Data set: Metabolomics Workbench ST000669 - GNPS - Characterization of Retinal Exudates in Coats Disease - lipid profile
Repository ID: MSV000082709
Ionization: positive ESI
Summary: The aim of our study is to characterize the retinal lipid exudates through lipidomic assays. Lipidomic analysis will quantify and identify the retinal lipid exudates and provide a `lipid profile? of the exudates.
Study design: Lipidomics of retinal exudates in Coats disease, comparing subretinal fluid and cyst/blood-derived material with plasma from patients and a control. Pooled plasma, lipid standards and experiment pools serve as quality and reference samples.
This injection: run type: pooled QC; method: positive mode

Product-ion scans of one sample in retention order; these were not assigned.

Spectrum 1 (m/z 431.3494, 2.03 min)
59.065; 5 / 88.114; 5 / 199.151; 2 / 201.165; 2 / 333.277; 9 / 385.340; 12 /
403.337; 3 / 403.366; 16 / 413.322; 11 / 413.344; 51 / 431.348; 100

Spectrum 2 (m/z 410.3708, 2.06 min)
59.062; 51 / 59.075; 12 / 149.023; 8 / 262.985; 3 / 375.251; 19 / 392.338; 10 /
393.328; 10 / 410.376; 100

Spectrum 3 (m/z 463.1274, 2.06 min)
207.030; 42 / 223.067; 31 / 225.042; 5 / 265.021; 17 / 281.052; 100 / 297.077; 23 /
341.004; 19 / 355.066; 32 / 371.104; 10 / 430.089; 21 / 445.114; 29 / 446.109; 22

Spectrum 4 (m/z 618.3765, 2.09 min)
88.112; 29 / 531.272; 2 / 618.374; 100

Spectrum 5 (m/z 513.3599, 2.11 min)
104.108; 3 / 105.113; 1 / 106.111; 1 / 127.008; 1 / 184.073; 11 / 185.076; 5 /
186.077; 5 / 187.081; 1 / 434.911; 1 / 439.142; 1 / 453.183; 6 / 457.139; 6 /
457.159; 3 / 460.383; 1 / 471.192; 2 / 478.389; 2 / 493.343; 5 / 495.359; 9 /
496.403; 2 / 513.361; 100

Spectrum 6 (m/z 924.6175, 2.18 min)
195.122; 33 / 377.325; 53 / 394.351; 100 / 924.617; 8

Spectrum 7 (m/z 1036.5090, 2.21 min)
119.086; 4 / 397.200; 6 / 531.271; 100 / 548.298; 47 / 1036.498; 39

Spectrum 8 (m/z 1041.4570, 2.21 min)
510.354; 100 / 511.355; 82 / 553.254; 39 / 1041.458; 11

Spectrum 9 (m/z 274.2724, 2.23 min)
172.995; 2 / 221.154; 8 / 222.798; 9 / 227.179; 17 / 239.163; 6 / 257.248; 5 /
274.271; 100

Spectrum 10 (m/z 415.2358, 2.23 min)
295.194; 100 / 313.204; 22 / 355.217; 24

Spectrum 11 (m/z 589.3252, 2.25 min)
59.062; 14 / 531.270; 1 / 589.327; 100

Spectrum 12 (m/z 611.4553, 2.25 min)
279.231; 7 / 280.234; 5 / 295.194; 100 / 313.205; 27 / 355.218; 11 / 551.433; 82 /
558.458; 12 / 569.437; 8 / 576.468; 26 / 594.476; 23

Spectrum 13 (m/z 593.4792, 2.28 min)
279.232; 3 / 280.235; 2 / 295.192; 2 / 389.348; 2 / 403.360; 2 / 455.130; 1 /
462.360; 4 / 477.112; 3 / 511.194; 2 / 522.428; 2 / 533.347; 1 / 540.452; 4 /
551.420; 2 / 552.411; 1 / 552.437; 4 / 557.437; 2 / 557.458; 3 / 558.431; 3 /
558.460; 16 / 575.463; 11 / 576.469; 9 / 593.471; 100

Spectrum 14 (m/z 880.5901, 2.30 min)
119.085; 6 / 151.096; 5 / 333.301; 5 / 350.326; 10 / 397.198; 6 / 411.176; 4 /
531.270; 100 / 548.299; 41 / 880.585; 21

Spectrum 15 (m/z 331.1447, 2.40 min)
91.055; 24 / 92.062; 8 / 119.083; 7 / 119.089; 10 / 119.094; 8 / 147.080; 9 /
149.027; 42 / 150.025; 49 / 184.068; 8 / 205.100; 31 / 206.089; 21 / 220.125; 81 /
225.070; 18 / 235.149; 100 / 236.132; 9 / 251.141; 9 / 279.239; 8 / 281.113; 21 /
295.186; 11 / 296.225; 16 / 314.144; 77 / 331.145; 95

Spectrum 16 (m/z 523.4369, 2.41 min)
59.062; 8 / 184.073; 13 / 185.079; 4 / 321.213; 14 / 403.213; 100 / 421.213; 20 /
443.325; 4 / 463.220; 47 / 464.224; 5 / 481.241; 7 / 505.348; 8 / 505.422; 29 /
523.436; 10

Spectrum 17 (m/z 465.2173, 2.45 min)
119.086; 5 / 131.085; 6 / 145.101; 5 / 147.076; 5 / 167.060; 5 / 197.063; 5 /
220.125; 47 / 223.146; 13 / 225.066; 10 / 235.148; 100 / 237.164; 22 / 281.113; 6 /
299.119; 11 / 313.142; 10 / 331.142; 73 / 361.179; 7 / 361.202; 27 / 465.219; 23

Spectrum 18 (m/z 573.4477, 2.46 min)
184.069; 5 / 291.218; 1 / 341.308; 8 / 401.341; 2 / 453.173; 9 / 471.189; 4 /
513.303; 9 / 519.424; 1 / 519.443; 4 / 524.363; 4 / 537.432; 11 / 537.454; 3 /
555.329; 2 / 555.434; 15 / 555.458; 17 / 556.456; 1 / 573.448; 100

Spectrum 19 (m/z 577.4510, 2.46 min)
139.111; 6 / 185.119; 4 / 245.223; 21 / 263.236; 9 / 279.217; 4 / 279.231; 14 /
321.210; 46 / 339.224; 14 / 357.327; 6 / 375.339; 7 / 391.365; 18 / 429.358; 5 /
435.347; 22 / 532.289; 8 / 541.452; 18 / 559.472; 100 / 577.448; 56

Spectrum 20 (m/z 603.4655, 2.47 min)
321.208; 100 / 339.220; 16 / 603.464; 75

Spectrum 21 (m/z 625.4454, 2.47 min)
59.065; 5 / 104.108; 3 / 184.075; 4 / 343.201; 5 / 507.295; 3 / 524.344; 5 /
524.372; 18 / 563.313; 6 / 565.184; 1 / 608.493; 5 / 625.443; 100

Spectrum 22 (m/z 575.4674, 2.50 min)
119.087; 8 / 250.177; 10 / 277.221; 5 / 295.236; 33 / 305.248; 20 / 323.275; 28 /
403.358; 23 / 417.340; 9 / 417.373; 14 / 425.340; 9 / 445.330; 6 / 461.362; 27 /
521.415; 6 / 521.436; 5 / 539.435; 46 / 557.424; 17 / 557.455; 100 / 557.484; 13

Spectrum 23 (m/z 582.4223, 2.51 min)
104.106; 7 / 184.073; 15 / 506.361; 4 / 524.371; 100 / 582.417; 19

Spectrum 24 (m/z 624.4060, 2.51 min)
59.062; 31 / 104.107; 6 / 447.198; 4 / 506.281; 4 / 506.301; 7 / 507.298; 7 /
508.301; 3 / 525.374; 7 / 562.318; 52 / 580.335; 8 / 589.467; 5 / 606.405; 16 /
624.410; 100

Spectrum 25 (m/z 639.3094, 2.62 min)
338.030; 2 / 394.090; 2 / 526.180; 7 / 527.185; 10 / 582.243; 10 / 583.246; 47 /
622.312; 3 / 639.309; 100

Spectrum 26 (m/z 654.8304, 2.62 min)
337.024; 8 / 393.086; 8 / 469.118; 5 / 525.179; 23 / 581.241; 70 / 582.247; 12 /
637.302; 100 / 638.309; 36

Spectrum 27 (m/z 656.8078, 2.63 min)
525.182; 5 / 526.184; 5 / 527.186; 10 / 581.242; 17 / 582.246; 11 / 583.247; 43 /
637.305; 47 / 639.310; 100 / 640.314; 4 / 654.331; 6 / 656.809; 16

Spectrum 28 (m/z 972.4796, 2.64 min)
581.241; 16 / 637.301; 100 / 638.307; 4 / 654.329; 32 / 972.480; 22

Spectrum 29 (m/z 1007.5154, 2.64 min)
354.336; 5 / 369.298; 7 / 370.301; 7 / 581.243; 19 / 637.302; 100 / 638.312; 7 /
654.328; 19 / 724.406; 66 / 947.499; 4 / 990.639; 5 / 1007.518; 15

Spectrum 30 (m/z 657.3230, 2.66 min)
528.189; 5 / 581.241; 8 / 582.243; 6 / 583.248; 10 / 584.250; 33 / 637.303; 22 /
638.307; 19 / 639.313; 5 / 640.312; 100 / 657.329; 27

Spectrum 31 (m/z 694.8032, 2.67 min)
59.062; 20 / 393.075; 5 / 525.174; 13 / 579.533; 28 / 581.245; 42 / 584.260; 6 /
634.428; 6 / 634.452; 7 / 637.302; 100 / 654.342; 4 / 656.278; 38 / 665.297; 5 /
686.295; 57 / 694.805; 100

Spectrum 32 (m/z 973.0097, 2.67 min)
581.241; 17 / 582.246; 7 / 637.302; 100 / 638.307; 55 / 654.330; 29 / 655.334; 15

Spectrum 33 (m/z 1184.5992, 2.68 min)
397.201; 5 / 531.274; 100 / 548.297; 11 / 637.303; 13 / 654.328; 5 / 1184.594; 41

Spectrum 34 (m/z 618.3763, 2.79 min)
88.113; 46 / 337.236; 2 / 338.237; 2 / 531.271; 5 / 618.374; 100

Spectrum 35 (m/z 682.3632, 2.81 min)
525.180; 2 / 581.240; 10 / 620.346; 1 / 622.340; 5 / 637.300; 18 / 652.314; 2 /
682.362; 100

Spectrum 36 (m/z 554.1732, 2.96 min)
207.031; 9 / 223.063; 28 / 267.000; 18 / 281.050; 21 / 297.079; 5 / 341.014; 4 /
355.069; 71 / 371.101; 100 / 419.182; 5 / 420.188; 13 / 519.142; 5 / 537.148; 8 /
554.174; 21

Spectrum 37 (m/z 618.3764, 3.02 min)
88.113; 56 / 337.237; 4 / 338.238; 2 / 531.273; 5 / 618.376; 100

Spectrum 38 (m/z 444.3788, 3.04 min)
59.062; 90 / 310.207; 10 / 315.169; 7 / 324.230; 6 / 381.370; 14 / 427.371; 8 /
444.381; 100

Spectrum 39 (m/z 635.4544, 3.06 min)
59.062; 3 / 337.205; 3 / 351.310; 2 / 355.213; 14 / 553.258; 7 / 617.441; 3 /
635.455; 100

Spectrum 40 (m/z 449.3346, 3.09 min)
59.063; 100 / 147.121; 10 / 243.022; 7 / 367.274; 50 / 367.282; 12 / 375.297; 17 /
389.256; 42 / 431.318; 9

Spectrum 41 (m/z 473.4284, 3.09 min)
59.065; 37 / 88.111; 100 / 219.172; 6 / 220.180; 42 / 413.259; 33

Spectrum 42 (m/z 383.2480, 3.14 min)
323.225; 100 / 341.236; 21 / 383.251; 22

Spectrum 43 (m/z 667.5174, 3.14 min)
309.209; 15 / 323.225; 59 / 327.218; 4 / 341.235; 14 / 383.246; 10 / 607.494; 57 /
625.497; 5 / 667.516; 100

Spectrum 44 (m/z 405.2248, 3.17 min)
323.226; 18 / 341.226; 4 / 345.213; 8 / 345.227; 1 / 388.255; 3 / 405.229; 100

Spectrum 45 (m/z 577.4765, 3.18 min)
175.142; 2 / 235.160; 3 / 293.246; 4 / 307.248; 9 / 312.216; 4 / 389.348; 4 /
405.373; 5 / 405.389; 4 / 435.347; 5 / 443.392; 4 / 449.372; 6 / 463.378; 6 /
477.387; 10 / 523.438; 4 / 523.460; 7 / 541.462; 7 / 541.483; 3 / 559.462; 49 /
559.482; 28 / 577.477; 100

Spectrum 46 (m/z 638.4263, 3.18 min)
59.063; 23 / 337.027; 2 / 525.174; 2 / 526.154; 2 / 578.194; 2 / 582.247; 15 /
621.307; 2 / 621.326; 4 / 621.366; 4 / 638.425; 100

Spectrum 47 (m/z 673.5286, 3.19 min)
329.243; 100 / 367.284; 18 / 389.256; 7 / 548.022; 5 / 613.496; 8 / 673.531; 60

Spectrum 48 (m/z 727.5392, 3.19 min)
309.211; 13 / 323.226; 21 / 341.237; 6 / 383.248; 9 / 443.265; 24 / 607.498; 29 /
667.517; 100 / 727.536; 10

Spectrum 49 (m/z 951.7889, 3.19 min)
323.227; 7 / 607.497; 19 / 667.516; 100 / 891.767; 11 / 951.783; 30

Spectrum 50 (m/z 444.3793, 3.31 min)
59.062; 84 / 310.213; 6 / 323.223; 8 / 324.229; 35 / 341.231; 5 / 342.236; 12 /
384.250; 12 / 427.290; 4 / 444.378; 100

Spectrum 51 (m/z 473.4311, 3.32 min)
59.062; 17 / 88.079; 7 / 88.113; 100 / 189.040; 5 / 413.263; 49 / 414.256; 11 /
455.331; 4

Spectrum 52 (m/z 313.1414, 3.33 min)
91.055; 80 / 149.023; 100 / 205.086; 30 / 239.063; 5 / 271.941; 5 / 295.200; 9

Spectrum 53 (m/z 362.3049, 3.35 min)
57.072; 4 / 253.252; 24 / 271.263; 5 / 327.289; 100 / 345.299; 53

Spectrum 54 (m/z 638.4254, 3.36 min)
59.062; 25 / 165.031; 2 / 293.205; 1 / 298.127; 2 / 337.024; 1 / 353.187; 4 /
354.186; 4 / 393.088; 2 / 394.084; 3 / 525.205; 1 / 526.163; 1 / 526.222; 3 /
578.236; 2 / 578.462; 2 / 581.253; 2 / 582.271; 13 / 621.307; 2 / 638.427; 100

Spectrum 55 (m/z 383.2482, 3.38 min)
323.225; 100 / 341.235; 16 / 383.246; 19

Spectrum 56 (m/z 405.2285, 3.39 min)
207.033; 11 / 224.053; 7 / 227.186; 7 / 259.043; 15 / 282.047; 15 / 285.011; 3 /
298.080; 18 / 323.213; 8 / 323.234; 5 / 341.235; 14 / 364.250; 3 / 388.189; 3 /
405.223; 100

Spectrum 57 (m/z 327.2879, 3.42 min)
59.058; 4 / 77.040; 8 / 97.104; 4 / 98.989; 4 / 109.107; 1 / 152.060; 8 /
174.986; 15 / 206.939; 2 / 215.016; 3 / 228.089; 2 / 251.044; 6 / 327.288; 100

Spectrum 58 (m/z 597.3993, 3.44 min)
219.174; 100 / 580.368; 7 / 597.401; 51

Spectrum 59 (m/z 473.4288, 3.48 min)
59.062; 7 / 88.113; 69 / 413.263; 100 / 414.267; 23 / 473.428; 49

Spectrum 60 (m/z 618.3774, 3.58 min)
88.113; 25 / 531.267; 2 / 618.375; 100

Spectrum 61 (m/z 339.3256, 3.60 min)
97.104; 8 / 98.976; 58 / 114.957; 9 / 114.965; 7 / 158.996; 100 / 159.034; 10 /
177.006; 14 / 177.020; 7 / 219.016; 50 / 219.045; 12 / 237.019; 8 / 256.961; 19 /
256.968; 43 / 260.954; 4 / 274.956; 7 / 274.972; 5 / 274.986; 5 / 279.032; 8 /
298.299; 7 / 303.304; 7 / 339.326; 61

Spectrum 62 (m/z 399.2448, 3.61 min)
59.062; 8 / 102.127; 13 / 143.010; 8 / 199.072; 22 / 234.896; 5 / 256.960; 65 /
274.970; 6 / 299.164; 25 / 338.969; 100 / 356.973; 20 / 381.273; 8 / 399.245; 50

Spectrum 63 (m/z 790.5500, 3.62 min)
184.072; 21 / 772.537; 17 / 790.557; 100
